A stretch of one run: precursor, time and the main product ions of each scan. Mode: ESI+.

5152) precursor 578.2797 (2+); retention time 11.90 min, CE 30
# STRONG (20-100%)
87.0441, 89.0597, 103.0388, 110.0361, 133.0858, 149.0233, 184.0441, 193.0493, 206.0573, 237.0757, 385.0914, 429.1180
# WEAK (0-20%)
88.0231, 102.0674, 124.0806, 162.0310, 177.1119, 206.5591, 207.0645, 281.1016, 473.1450, 560.7621

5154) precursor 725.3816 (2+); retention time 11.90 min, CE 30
# STRONG (20-100%)
110.0361, 133.0857, 149.0233, 177.1119, 184.0441, 193.0493, 206.0573, 237.0756, 385.0914, 429.1177, 473.1439
# WEAK (0-20%)
102.0674, 206.5590, 221.1382, 281.1018, 341.0656, 386.0948, 430.1208, 517.1693, 707.8640, 716.8693, 725.3800

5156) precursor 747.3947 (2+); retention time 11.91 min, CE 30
# STRONG (20-100%)
110.0361, 133.0857, 149.0233, 177.1120, 184.0441, 193.0494, 206.0574, 237.0756, 385.0914, 429.1179, 473.1442, 747.3958
# WEAK (0-20%)
117.0908, 206.5590, 221.1384, 281.1019, 341.0655, 386.0951, 430.1210, 517.1700, 738.8825, 739.3846

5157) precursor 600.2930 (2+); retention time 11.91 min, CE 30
# STRONG (20-100%)
87.0440, 89.0597, 103.0388, 110.0361, 133.0857, 149.0233, 184.0441, 193.0494, 206.0573, 385.0914
# WEAK (0-20%)
88.0231, 102.0674, 124.0805, 162.0310, 177.1120, 206.5589, 221.1382, 237.0757, 281.1020, 429.1178, 473.1445, 582.7747

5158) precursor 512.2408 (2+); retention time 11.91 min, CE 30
# STRONG (20-100%)
89.0597, 184.0441, 206.0573
# WEAK (0-20%)
73.0288, 87.0440, 103.0388, 110.0362, 133.0857, 149.0232, 162.0310, 177.1118, 184.5457, 193.0493, 206.5590, 347.1416, 369.1544, 384.6571, 385.0918, 391.1664, 406.6705, 429.1184, 473.1440

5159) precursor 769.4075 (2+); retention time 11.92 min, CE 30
# STRONG (20-100%)
110.0361, 133.0857, 149.0233, 177.1120, 184.0440, 193.0494, 206.0573, 206.5590, 237.0757, 385.0915, 429.1177, 473.1442, 769.4108
# WEAK (0-20%)
117.0909, 221.1385, 281.1019, 341.0656, 359.0757, 386.0952, 430.1211, 517.1702, 760.8958

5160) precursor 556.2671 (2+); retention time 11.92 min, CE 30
# STRONG (20-100%)
89.0596, 133.0857, 184.0440, 206.0573
# WEAK (0-20%)
87.0440, 102.0674, 103.0388, 110.0361, 149.0233, 162.0309, 177.1118, 184.5456, 193.0493, 206.5589, 237.0754, 385.0913, 428.6833, 429.1188, 450.6970, 473.1437

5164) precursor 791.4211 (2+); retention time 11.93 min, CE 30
# STRONG (20-100%)
110.0360, 133.0856, 149.0232, 177.1118, 184.0439, 193.0493, 206.0572, 206.5588, 237.0756, 385.0912, 429.1176, 473.1440
# WEAK (0-20%)
117.0908, 131.0700, 162.0309, 221.1382, 281.1020, 341.0658, 386.0945, 517.1687, 782.9076, 791.4228

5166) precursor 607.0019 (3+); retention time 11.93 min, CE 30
# STRONG (20-100%)
133.0856, 177.1118, 184.0439, 193.0492, 206.0572, 206.5589, 385.0912
# WEAK (0-20%)
149.0232, 162.0308, 184.5457, 194.0524, 199.1249, 207.0605, 221.1381, 237.0755, 281.1014, 325.1276, 386.0949, 429.1175, 430.1210, 473.1438, 517.1700

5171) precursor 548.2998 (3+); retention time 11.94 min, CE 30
# STRONG (20-100%)
133.0856, 184.0440, 206.0571, 206.5589
# WEAK (0-20%)
149.0233, 162.0310, 177.1118, 184.5457, 193.0493, 221.1382, 237.0757, 385.0912, 429.1176, 473.1437

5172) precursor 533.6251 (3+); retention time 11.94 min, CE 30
# STRONG (20-100%)
133.0856, 184.0439, 206.0571, 206.5589
# WEAK (0-20%)
149.0232, 162.0308, 177.1118, 184.5455, 193.0491, 207.0606, 369.1539, 385.0914, 391.1665, 429.1175, 473.1438

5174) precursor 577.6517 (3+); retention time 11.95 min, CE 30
# STRONG (20-100%)
133.0857, 184.0441, 206.0572, 206.5589
# WEAK (0-20%)
149.0232, 162.0311, 177.1119, 184.5457, 193.0493, 207.0608, 221.1383, 237.0755, 369.1543, 385.0914, 429.1176, 473.1440

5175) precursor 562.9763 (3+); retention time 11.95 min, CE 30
# STRONG (20-100%)
133.0857, 184.0440, 206.0573, 206.5589
# WEAK (0-20%)
149.0232, 162.0310, 177.1119, 184.5458, 193.0493, 207.0605, 221.1384, 237.0755, 281.1018, 385.0915, 386.0944, 429.1180, 473.1437

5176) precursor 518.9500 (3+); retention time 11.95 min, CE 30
# STRONG (20-100%)
133.0857, 184.0441, 193.0494, 206.0573, 206.5590
# WEAK (0-20%)
110.0360, 149.0233, 162.0311, 177.1120, 184.5457, 194.0524, 207.0608, 221.1379, 237.0749, 325.1278, 385.0914, 386.0943, 429.1177, 430.1203, 473.1436

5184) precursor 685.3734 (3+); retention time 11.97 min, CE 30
# STRONG (20-100%)
184.0441, 193.0494, 206.0574, 206.5590, 385.0917
# WEAK (0-20%)
149.0234, 162.0309, 177.1120, 184.5458, 199.1251, 221.1384, 237.0756, 281.1020, 341.0654, 386.0952, 429.1180, 473.1440

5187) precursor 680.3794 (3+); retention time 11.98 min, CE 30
# STRONG (20-100%)
177.1120, 184.0441, 193.0495, 206.0574, 206.5591, 385.0917
# WEAK (0-20%)
149.0233, 162.0311, 184.5457, 199.1251, 207.0608, 221.1384, 237.0757, 281.1019, 325.1284, 341.0661, 386.0947, 429.1183, 473.1446, 517.1702

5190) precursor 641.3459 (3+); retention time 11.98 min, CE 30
# STRONG (20-100%)
133.0858, 177.1120, 184.0441, 193.0494, 206.0574, 206.5590
# WEAK (0-20%)
149.0233, 162.0311, 184.5457, 199.1252, 207.0606, 221.1382, 237.0759, 281.1018, 325.1286, 385.0916, 386.0949, 429.1178, 473.1444, 517.1703

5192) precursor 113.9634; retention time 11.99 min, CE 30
# STRONG (20-100%)
53.2723, 59.3961, 67.4571, 69.0611, 97.4259

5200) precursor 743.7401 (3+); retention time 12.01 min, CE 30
# STRONG (20-100%)
177.1119, 184.0440, 193.0493, 206.0573, 206.5588, 237.0757, 385.0914, 429.1178
# WEAK (0-20%)
155.0987, 162.0307, 184.5457, 199.1251, 207.0617, 221.1383, 281.1017, 325.1283, 341.0664, 386.0940, 430.1208, 473.1433, 517.1704, 743.7439

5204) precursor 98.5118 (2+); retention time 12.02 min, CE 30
# STRONG (20-100%)
57.9353, 68.4533, 72.9374, 79.0544, 81.0700, 87.0040, 90.9475, 113.9634, 131.9739
# WEAK (0-20%)
54.3117, 55.0547, 56.9428, 70.0654, 71.0494, 88.0040, 96.0094, 97.0093, 98.5117, 100.0137, 115.9634, 116.9717, 154.9899

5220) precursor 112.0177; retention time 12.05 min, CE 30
# STRONG (20-100%)
52.2326, 63.7274, 93.6044, 105.0825

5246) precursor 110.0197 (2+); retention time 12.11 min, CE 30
# STRONG (20-100%)
68.5536, 97.4232, 97.4287, 162.1819, 190.9561
# WEAK (0-20%)
52.5384, 53.2742, 53.5883, 54.7326, 101.4184, 132.9874, 185.5406, 202.1755

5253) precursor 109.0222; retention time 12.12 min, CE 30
# STRONG (20-100%)
53.6391, 69.4389, 69.4420, 97.4255

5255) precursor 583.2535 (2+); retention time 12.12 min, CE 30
# STRONG (20-100%)
297.1230, 583.2541
# WEAK (0-20%)
89.0596, 101.0595, 206.0571, 269.1278, 298.1266, 299.1387

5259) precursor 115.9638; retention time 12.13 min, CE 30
# STRONG (20-100%)
50.2952, 52.2043, 52.7967, 59.7915, 70.4306, 74.0202, 82.5540, 97.4239

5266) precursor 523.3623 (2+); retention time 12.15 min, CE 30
# STRONG (20-100%)
73.0287, 87.0441, 89.0596, 110.0361, 117.0909, 133.0858, 177.1125, 184.0440, 206.0573
# WEAK (0-20%)
101.0596, 115.0752, 117.0548, 149.0236, 175.1322, 193.0494, 206.5591, 221.1384, 237.0752, 281.1007, 680.4410, 738.4831, 796.5192

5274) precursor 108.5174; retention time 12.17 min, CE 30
# STRONG (20-100%)
51.8812, 70.1356, 79.5052

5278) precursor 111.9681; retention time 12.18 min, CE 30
# STRONG (20-100%)
68.7694, 68.7734, 97.4251, 106.4878

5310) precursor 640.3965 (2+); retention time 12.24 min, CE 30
# STRONG (20-100%)
89.0597, 101.0596, 110.0361, 133.0858, 149.0234, 177.1120, 193.0495, 206.0574, 302.0784, 302.5806, 355.2630, 373.2737, 409.1823, 427.1929, 853.4910, 871.5006
# WEAK (0-20%)
102.0677, 103.0388, 184.0441, 237.0759, 356.2667, 835.4772

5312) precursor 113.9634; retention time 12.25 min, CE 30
# STRONG (20-100%)
68.3677, 97.4209, 97.4269, 106.3461
# WEAK (0-20%)
84.3900, 100.9971, 102.0098

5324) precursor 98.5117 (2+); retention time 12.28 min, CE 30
# STRONG (20-100%)
56.9427, 57.9353, 72.9374, 81.0699, 87.0041, 90.9474, 113.9635, 131.9738
# WEAK (0-20%)
55.9349, 66.6318, 68.0389, 71.0497, 79.0543, 88.0044, 97.0092, 115.9638, 116.9714, 154.9900

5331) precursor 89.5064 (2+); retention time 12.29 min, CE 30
# STRONG (20-100%)
72.9375, 87.0040, 98.5119, 113.9635, 131.9740
# WEAK (0-20%)
55.9350, 96.0092, 108.9582, 110.0198, 154.9900

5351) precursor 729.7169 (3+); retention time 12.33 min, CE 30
# STRONG (20-100%)
177.1120, 193.0494, 206.0574, 237.0757, 302.0785, 302.5802, 385.0918
# WEAK (0-20%)
184.0440, 194.0527, 199.1249, 206.5590, 221.1386, 229.6516, 280.0652, 281.1020, 303.0815, 429.1173, 577.1339, 621.1592, 665.1864, 718.3722, 724.0460

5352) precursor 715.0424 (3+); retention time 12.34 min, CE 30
# STRONG (20-100%)
149.0233, 193.0494, 206.0574, 302.0785, 302.5802, 385.0915
# WEAK (0-20%)
177.1120, 184.0442, 194.0526, 206.5590, 219.0654, 221.1383, 237.0757, 280.0652, 281.1016, 303.0817, 325.1284, 429.1182, 577.1338, 578.1384, 621.1603, 665.1862

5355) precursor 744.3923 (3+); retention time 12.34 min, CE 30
# STRONG (20-100%)
177.1120, 193.0495, 206.0574, 237.0759, 302.0786, 302.5803, 385.0922
# WEAK (0-20%)
184.0442, 194.0529, 206.5591, 221.1382, 280.0654, 281.1016, 303.0817, 325.1288, 429.1179, 473.1435, 577.1350, 621.1597, 665.1861, 709.2136, 744.3931

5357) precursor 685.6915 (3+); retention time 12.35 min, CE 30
# STRONG (20-100%)
149.0233, 193.0495, 206.0574, 302.0786, 302.5803
# WEAK (0-20%)
162.0311, 177.1120, 184.0441, 194.0528, 199.1249, 206.5590, 221.1384, 237.0758, 280.0654, 281.1019, 303.0817, 325.1288, 385.0916, 429.1181, 577.1346, 621.1602, 665.1872

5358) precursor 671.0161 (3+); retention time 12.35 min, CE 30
# STRONG (20-100%)
149.0233, 193.0494, 206.0575, 302.0785, 302.5803
# WEAK (0-20%)
177.1120, 184.0441, 194.0529, 206.5591, 221.1386, 237.0759, 280.0652, 281.1018, 303.0818, 325.1285, 385.0916, 429.1180, 577.1346, 621.1600, 665.1878

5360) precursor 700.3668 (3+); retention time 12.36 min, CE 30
# STRONG (20-100%)
149.0233, 193.0494, 206.0575, 237.0757, 302.0785, 302.5804
# WEAK (0-20%)
177.1120, 184.0440, 194.0531, 199.1251, 206.5591, 221.1384, 280.0651, 281.1013, 303.0815, 325.1284, 385.0916, 429.1179, 473.1454, 577.1349, 621.1607, 665.1861

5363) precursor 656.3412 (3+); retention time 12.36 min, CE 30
# STRONG (20-100%)
149.0233, 193.0494, 206.0574, 302.0786, 302.5801
# WEAK (0-20%)
177.1120, 184.0440, 206.5590, 221.1386, 237.0757, 280.0650, 281.1018, 303.0814, 325.1282, 385.0914, 429.1180, 577.1342, 621.1601, 665.1864

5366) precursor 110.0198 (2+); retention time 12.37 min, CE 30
# STRONG (20-100%)
68.5525, 97.4245, 153.5603
# WEAK (0-20%)
58.3994, 59.6359, 80.5638, 107.3551, 114.7124, 171.0535, 180.1796, 182.1739

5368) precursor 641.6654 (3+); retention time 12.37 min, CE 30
# STRONG (20-100%)
133.0857, 193.0494, 206.0574, 302.0785, 302.5802
# WEAK (0-20%)
149.0233, 177.1119, 184.0441, 206.5590, 221.1384, 237.0756, 280.0654, 281.1021, 303.0814, 325.1283, 385.0915, 429.1171, 577.1340, 621.1611, 665.1889

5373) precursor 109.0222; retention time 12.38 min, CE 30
# STRONG (20-100%)
59.8398, 60.1694, 70.5846, 76.0190

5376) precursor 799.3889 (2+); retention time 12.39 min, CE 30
# STRONG (20-100%)
133.0857, 149.0232, 177.1118, 193.0493, 206.0573, 237.0755, 302.0783, 302.5802, 385.0912, 577.1333, 621.1599
# WEAK (0-20%)
110.0361, 184.0438, 206.5590, 280.0651, 281.1017, 429.1172, 622.1636, 665.1853, 790.8776, 791.3765, 799.3845

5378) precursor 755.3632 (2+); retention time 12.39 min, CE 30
# STRONG (20-100%)
133.0856, 149.0232, 177.1118, 193.0493, 206.0573, 237.0755, 302.0782, 302.5800, 385.0910, 577.1333, 621.1591
# WEAK (0-20%)
110.0360, 184.0441, 280.0652, 281.1016, 429.1177, 605.7665, 627.7800, 665.1864, 737.8441, 738.3439, 746.8508

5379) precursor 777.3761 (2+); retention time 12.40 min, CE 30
# STRONG (20-100%)
133.0857, 149.0233, 193.0493, 206.0573, 302.0784, 302.5801, 621.1605
# WEAK (0-20%)
110.0361, 177.1118, 184.0442, 206.5591, 237.0756, 280.0650, 281.1013, 385.0916, 429.1179, 577.1338, 583.7548, 665.1855, 768.8646, 769.3645, 777.3765

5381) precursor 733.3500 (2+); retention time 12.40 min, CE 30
# STRONG (20-100%)
133.0857, 149.0232, 193.0493, 206.0573, 237.0756, 302.0782, 302.5800
# WEAK (0-20%)
110.0361, 177.1119, 184.0440, 280.0652, 281.1017, 385.0912, 429.1172, 577.1333, 605.7668, 621.1597, 627.7802, 665.1862, 715.8316, 716.3305, 724.8378

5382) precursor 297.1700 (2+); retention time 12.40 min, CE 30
# STRONG (20-100%)
126.0912, 131.0728, 154.0755, 166.0860, 180.1016, 234.6281
# WEAK (0-20%)
110.0599, 124.0754, 125.0834, 138.0910, 154.5769, 163.0806, 164.0704, 167.0896, 172.0858, 181.1049, 235.1296, 271.1440, 291.1694, 303.1704, 343.1644, 344.1715

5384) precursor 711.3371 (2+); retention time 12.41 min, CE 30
# STRONG (20-100%)
133.0857, 149.0233, 193.0494, 206.0574, 302.0784, 302.5801
# WEAK (0-20%)
110.0361, 177.1120, 184.0441, 237.0756, 280.0654, 281.1018, 385.0915, 429.1177, 561.7411, 577.1337, 583.7542, 605.7670, 621.1600, 665.1863, 693.8191, 702.8248

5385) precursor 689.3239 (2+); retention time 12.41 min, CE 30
# STRONG (20-100%)
133.0858, 149.0233, 193.0494, 206.0574, 237.0757, 302.0784, 302.5802
# WEAK (0-20%)
110.0361, 177.1121, 184.0441, 280.0651, 281.1017, 385.0914, 429.1178, 539.7273, 561.7415, 577.1338, 583.7542, 605.7671, 621.1600, 671.8062, 680.8116

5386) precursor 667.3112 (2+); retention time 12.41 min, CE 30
# STRONG (20-100%)
133.0857, 149.0233, 193.0494, 206.0573, 237.0757, 302.0784, 302.5802, 385.0914
# WEAK (0-20%)
110.0361, 177.1119, 184.0440, 280.0655, 281.1019, 429.1179, 539.7279, 553.7776, 561.7414, 577.1337, 583.7544, 621.1597, 649.7929, 665.1861

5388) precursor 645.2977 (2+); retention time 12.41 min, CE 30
# STRONG (20-100%)
89.0596, 133.0857, 149.0233, 193.0493, 206.0573, 237.0756, 302.0783, 302.5800, 385.0913
# WEAK (0-20%)
110.0361, 177.1120, 184.0441, 206.5590, 280.0652, 281.1017, 429.1179, 517.7141, 531.7662, 539.7277, 561.7408, 577.1337, 621.1591

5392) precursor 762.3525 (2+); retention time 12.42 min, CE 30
# STRONG (20-100%)
133.0858, 149.0234, 193.0495, 206.0574, 299.1392, 302.0785, 302.5804
# WEAK (0-20%)
110.0362, 177.1120, 184.0442, 237.0757, 280.0657, 281.1020, 300.1425, 385.0917, 429.1187, 475.1713, 476.1739, 577.1343, 621.1596, 665.1876, 762.3508

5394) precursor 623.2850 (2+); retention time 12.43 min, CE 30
# STRONG (20-100%)
89.0596, 133.0857, 193.0492, 206.0572, 302.0782, 302.5800
# WEAK (0-20%)
110.0360, 149.0232, 177.1118, 184.0438, 237.0756, 280.0651, 385.0909, 429.1173, 465.1751, 487.1880, 495.7014, 509.2007, 517.7142, 539.7277, 577.1340, 621.1594

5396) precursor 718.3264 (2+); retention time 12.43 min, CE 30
# STRONG (20-100%)
103.0388, 133.0857, 149.0232, 193.0493, 206.0573, 302.0783, 302.5801
# WEAK (0-20%)
101.0595, 110.0361, 117.0909, 177.1118, 184.0439, 237.0757, 280.0656, 281.1015, 385.0914, 429.1178, 568.7297, 577.1337, 590.7440, 612.7576, 621.1585

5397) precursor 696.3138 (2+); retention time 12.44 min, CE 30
# STRONG (20-100%)
103.0388, 133.0857, 149.0233, 193.0493, 206.0573, 302.0783, 302.5800
# WEAK (0-20%)
101.0595, 110.0361, 117.0908, 177.1119, 184.0440, 237.0756, 280.0651, 281.1017, 385.0912, 429.1179, 546.7184, 568.7305, 577.1340, 590.7432, 621.1591

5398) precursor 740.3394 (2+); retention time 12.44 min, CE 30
# STRONG (20-100%)
103.0388, 110.0361, 133.0857, 149.0233, 193.0493, 206.0573, 237.0756, 302.0783, 302.5802, 385.0912
# WEAK (0-20%)
117.0908, 131.0700, 177.1119, 184.0440, 206.5589, 280.0652, 281.1017, 398.0987, 429.1179, 577.1326, 621.1594, 740.3330

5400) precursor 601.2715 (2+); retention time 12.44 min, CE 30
# STRONG (20-100%)
89.0596, 206.0572, 302.0782, 302.5799
# WEAK (0-20%)
110.0361, 133.0857, 149.0231, 177.1118, 184.0438, 193.0492, 280.0652, 385.0904, 443.1618, 451.6754, 465.1747, 473.6880, 487.1881, 495.7015, 509.2018, 517.7145, 577.1334, 665.1848

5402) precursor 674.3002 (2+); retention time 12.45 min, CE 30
# STRONG (20-100%)
103.0389, 133.0858, 149.0233, 193.0494, 206.0574, 302.0785, 302.5801
# WEAK (0-20%)
101.0596, 110.0361, 117.0908, 177.1120, 184.0441, 206.5589, 237.0757, 280.0654, 385.0923, 429.1171, 524.7043, 546.7181, 568.7292, 577.1337, 621.1606

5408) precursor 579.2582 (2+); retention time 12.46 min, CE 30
# STRONG (20-100%)
89.0596, 206.0573, 302.0782, 302.5799
# WEAK (0-20%)
87.0439, 110.0360, 133.0856, 149.0232, 177.1119, 184.0441, 193.0493, 206.5585, 237.0752, 280.0652, 421.1482, 443.1618, 451.6750, 465.1749, 473.6882, 487.1889, 495.7017, 577.1330

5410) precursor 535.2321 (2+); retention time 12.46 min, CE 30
# STRONG (20-100%)
206.0574, 302.0784, 302.5802
# WEAK (0-20%)
89.0597, 110.0359, 133.0855, 149.0232, 193.0491, 206.5592, 280.0653, 289.0709, 303.0818, 384.3342, 402.3460, 421.1493, 429.6632, 443.1622, 463.2871, 464.2914, 482.3011, 577.1318

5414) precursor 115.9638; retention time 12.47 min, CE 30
# STRONG (20-100%)
59.8183, 64.0250, 96.8867

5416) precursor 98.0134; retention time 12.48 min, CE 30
# STRONG (20-100%)
56.9428, 57.9353, 72.9375, 87.0040, 90.9477
# WEAK (0-20%)
55.9349, 79.0543, 81.0700, 96.0090

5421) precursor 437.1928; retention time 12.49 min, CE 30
# STRONG (20-100%)
437.1926
# WEAK (0-20%)
303.1204

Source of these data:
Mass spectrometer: Thermo Scientific Q Exactive Plus
MassIVE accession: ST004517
